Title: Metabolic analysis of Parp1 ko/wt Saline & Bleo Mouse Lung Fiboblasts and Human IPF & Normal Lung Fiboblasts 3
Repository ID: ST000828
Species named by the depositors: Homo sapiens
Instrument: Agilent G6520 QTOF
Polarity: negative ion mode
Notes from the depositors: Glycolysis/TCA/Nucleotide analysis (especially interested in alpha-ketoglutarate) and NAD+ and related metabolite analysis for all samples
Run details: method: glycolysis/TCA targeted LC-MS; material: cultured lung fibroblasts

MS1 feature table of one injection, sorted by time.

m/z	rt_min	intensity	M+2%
262.067	8.76	8.7e2	-
748.517	8.76	5.9e2	-
305.029	8.78	1.1e3	-
225.154	8.78	7.8e2	-
181.006	8.78	7.5e2	-
271.083	8.78	6.6e2	-
143.069	8.78	6.6e2	-
387.020	8.78	6.3e2	-
820.533	8.78	6.2e2	-
427.262	8.80	6.3e2	-
449.309	8.81	1.2e3	-
135.035	8.81	1.1e3	-
391.284	8.81	8.9e2	-
131.079	8.81	6.9e2	-
165.970	8.81	6.0e2	-
734.500	8.83	1.2e3	-
800.542	8.83	8.0e2	-
208.934	8.83	6.2e2	-
339.033	8.85	1.1e3	-
263.050	8.85	8.3e2	-
254.000	8.85	6.4e2	-
759.494	8.85	6.3e2	-
985.000	8.85	6.0e2	-
215.032	8.86	1.6e3	-
325.018	8.86	1.1e3	-
802.558	8.86	9.8e2	-
223.018	8.86	9.8e2	-
427.257	8.86	8.6e2	-
183.003	8.86	7.5e2	-
152.931	8.86	6.6e2	-
187.132	8.86	6.1e2	-
192.191	8.86	6.0e2	-
303.048	8.88	1.3e3	-
135.032	8.88	1.0e3	-
118.969	8.88	7.4e2	-
250.034	8.88	5.8e2	-
208.067	8.90	1.0e3	-
176.987	8.91	9.1e2	-
238.021	8.91	7.7e2	-
131.075	8.91	7.6e2	-
262.062	8.91	6.4e2	-
209.067	8.91	5.8e2	-
345.086	8.93	1.2e3	-
298.999	8.96	1.1e3	-
116.072	8.96	9.3e2	-
268.073	8.96	7.2e2	-
305.245	8.96	6.0e2	-
158.082	8.98	1.1e3	-
223.022	9.00	7.9e2	-
225.076	9.00	5.9e2	-
211.061	9.01	7.4e2	-
178.035	9.01	5.8e2	-
117.054	9.03	1.1e3	-
183.962	9.03	7.8e2	-
163.039	9.06	1.5e3	-
840.563	9.06	6.4e2	-
299.003	9.08	1.0e3	-
558.989	9.11	6.8e2	-
417.999	9.11	6.0e2	-
193.055	9.13	1.6e3	-
272.999	9.13	1.1e3	-
352.121	9.13	7.8e2	-
127.007	9.15	9.1e2	-
279.231	9.15	6.5e2	-
417.070	9.15	6.1e2	-
935.972	9.15	5.9e2	-
1036.072	9.15	5.8e2	-
523.028	9.16	9.7e2	-
984.005	9.18	1.5e3	-
269.248	9.18	7.8e2	-
199.170	9.18	6.4e2	-
131.081	9.18	6.2e2	-
502.047	9.20	7.0e2	-
116.069	9.21	9.4e2	-
602.148	9.21	7.6e2	-
539.002	9.21	7.2e2	-
242.174	9.23	1.1e3	-
220.064	9.23	7.1e2	-
183.004	9.25	8.5e2	-
884.006	9.25	7.4e2	-
272.004	9.25	7.0e2	-
187.101	9.25	6.6e2	-
828.984	9.25	6.5e2	-
752.077	9.26	9.2e2	-
396.020	9.26	6.9e2	-
772.061	9.26	5.9e2	-
625.065	9.28	1.5e3	-
878.087	9.28	7.9e2	-
522.033	9.28	7.8e2	-
1037.064	9.28	7.7e2	-
773.055	9.30	8.5e2	-
753.070	9.30	6.5e2	-
1124.124	9.31	1.6e3	66
912.050	9.31	1.1e3	-
1021.087	9.31	1.1e3	-
789.029	9.31	8.9e2	-
347.012	9.31	6.3e2	-
305.022	9.33	8.1e2	-
877.091	9.35	1.0e3	-
249.160	9.35	7.1e2	-
